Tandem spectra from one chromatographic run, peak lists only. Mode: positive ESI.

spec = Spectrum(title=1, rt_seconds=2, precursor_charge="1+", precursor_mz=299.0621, peakList=[(65.089, 10), (73.047, 16), (91.058, 25), (93.055, 21), (227.041, 13), (268.998, 40), (285.029, 100), (299.062, 48)])

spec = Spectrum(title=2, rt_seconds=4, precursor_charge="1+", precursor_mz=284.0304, peakList=[(74.047, 13), (83.884, 11), (91.058, 29), (224.771, 14), (224.792, 11), (267.998, 20), (268.998, 13), (269.979, 100), (270.003, 40)])

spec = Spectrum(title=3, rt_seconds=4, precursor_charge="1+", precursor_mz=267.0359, peakList=[(63.008, 6), (73.048, 56), (91.058, 100), (227.022, 7), (229.001, 22), (240.947, 7), (247.011, 8), (252.953, 7), (252.983, 22), (265.021, 11), (267.033, 14)])

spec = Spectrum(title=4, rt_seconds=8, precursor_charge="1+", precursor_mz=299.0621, peakList=[(73.048, 17), (91.058, 29), (148.966, 10), (207.130, 11), (215.924, 13), (225.000, 15), (225.021, 13), (227.039, 13), (268.997, 38), (285.029, 100), (287.961, 11), (299.063, 37)])

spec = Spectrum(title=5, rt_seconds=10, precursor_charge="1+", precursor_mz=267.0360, peakList=[(73.048, 71), (91.058, 100), (225.044, 8), (229.004, 29), (247.013, 7), (252.984, 22), (267.033, 13)])

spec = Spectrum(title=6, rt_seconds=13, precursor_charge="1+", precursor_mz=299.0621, peakList=[(91.058, 20), (104.062, 11), (224.058, 19), (227.040, 12), (268.997, 45), (283.052, 19), (285.029, 100), (299.062, 39)])

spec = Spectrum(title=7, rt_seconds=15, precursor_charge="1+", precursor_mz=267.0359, peakList=[(73.048, 63), (91.058, 100), (162.137, 5), (227.022, 9), (229.001, 37), (252.984, 23), (267.033, 14)])

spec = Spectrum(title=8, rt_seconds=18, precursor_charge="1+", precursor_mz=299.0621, peakList=[(91.058, 26), (129.903, 10), (225.042, 12), (268.997, 41), (283.054, 13), (285.029, 100), (299.064, 46)])

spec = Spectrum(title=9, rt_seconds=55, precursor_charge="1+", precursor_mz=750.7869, peakList=[(54.003, 1), (61.992, 2), (65.032, 2), (65.979, 1), (90.977, 2), (106.951, 18), (122.925, 100), (174.938, 13), (190.912, 18), (206.886, 3), (216.096, 2), (226.951, 3), (242.925, 23), (258.900, 44), (274.873, 9), (303.322, 2), (512.076, 2)])

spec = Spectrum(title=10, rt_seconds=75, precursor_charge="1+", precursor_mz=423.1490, peakList=[(82.108, 2), (112.051, 3), (137.046, 18), (152.057, 4), (180.052, 57), (184.084, 4), (212.056, 5), (212.078, 100), (212.113, 4), (213.782, 3), (220.156, 11), (260.074, 5), (261.078, 8)])

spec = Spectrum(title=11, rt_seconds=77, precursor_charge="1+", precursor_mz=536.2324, peakList=[(66.078, 5), (69.059, 6), (86.902, 5), (164.068, 10), (166.083, 11), (208.094, 13), (221.042, 6), (255.969, 5), (259.078, 9), (277.090, 14), (282.131, 25), (303.317, 7), (444.182, 11), (518.222, 35), (536.231, 100)])

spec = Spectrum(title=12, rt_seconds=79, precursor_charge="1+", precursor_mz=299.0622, peakList=[(73.048, 3), (91.058, 8), (124.074, 3), (136.062, 10), (152.032, 20), (170.043, 7), (170.079, 67), (192.100, 3), (254.101, 9), (263.101, 4), (267.000, 5), (268.996, 3), (281.052, 6), (281.112, 13), (282.094, 3), (283.029, 17), (285.028, 8), (299.062, 100)])

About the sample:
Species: Synechococcus elongatus
Instrument: Q Exactive HF
Treatment: CutA protein flow injection
Genotype: wild type
Extract: 80% methanol
Project: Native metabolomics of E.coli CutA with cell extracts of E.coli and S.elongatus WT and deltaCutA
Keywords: CutA, native metabolomics
MassIVE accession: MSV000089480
